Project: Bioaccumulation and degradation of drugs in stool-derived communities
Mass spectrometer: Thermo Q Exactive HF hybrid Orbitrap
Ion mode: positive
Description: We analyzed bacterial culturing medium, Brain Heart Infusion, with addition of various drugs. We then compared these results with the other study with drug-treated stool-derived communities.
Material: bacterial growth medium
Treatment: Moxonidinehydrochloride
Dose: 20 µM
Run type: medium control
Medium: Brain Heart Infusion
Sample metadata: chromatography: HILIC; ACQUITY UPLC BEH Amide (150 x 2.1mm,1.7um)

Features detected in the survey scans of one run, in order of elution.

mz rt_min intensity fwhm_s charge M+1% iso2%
247.111 1.12 2.7e6 11 - - -
152.071 1.12 1.4e6 8 - - -
138.091 1.12 1.1e6 8 - - -
460.180 1.12 9.2e5 3 - - -
105.066 1.12 7.1e5 6 - - -
648.327 1.12 4.5e5 8 - - -
492.118 1.13 1.0e6 4 - - -
526.105 1.13 9.6e5 4 - - -
243.148 1.13 5.9e5 6 - - -
239.127 1.13 3.5e5 4 - - -
229.118 1.14 4.4e6 8 1 12 -
166.098 1.14 2.7e6 40 - - -
253.118 1.14 1.1e6 12 - - -
84.045 1.14 8.6e5 6 - - -
213.100 1.14 6.1e5 7 - - -
333.202 1.14 4.0e5 6 - - -
136.043 1.14 6.0e5 5 - - -
176.092 1.15 1.2e6 4 - - -
185.111 1.15 9.3e5 7 - - -
72.045 1.15 4.8e5 6 - - -
242.022 1.15 4.2e5 2 - - -
158.081 1.16 3.9e6 4 - - -
248.101 1.16 2.0e6 8 - - -
129.066 1.16 1.2e6 6 - - -
193.058 1.16 9.7e5 4 - - -
181.079 1.16 7.2e5 9 - - -
494.134 1.16 5.8e5 5 - - -
234.085 1.16 3.8e6 7 1 13 -
153.066 1.16 2.1e6 5 - - -
244.092 1.16 1.8e6 3 - - -
423.198 1.16 7.9e5 4 - - -
404.154 1.16 4.9e5 3 - - -
244.089 1.17 2.2e6 8 - - -
324.064 1.17 1.1e6 6 - - -
164.136 1.17 8.8e5 93 - - -
509.212 1.17 5.4e5 2 - - -
218.154 1.17 5.3e5 12 - - -
100.040 1.18 1.6e6 6 - - -
244.097 1.18 8.9e5 4 - - -
477.118 1.18 7.8e5 3 - - -
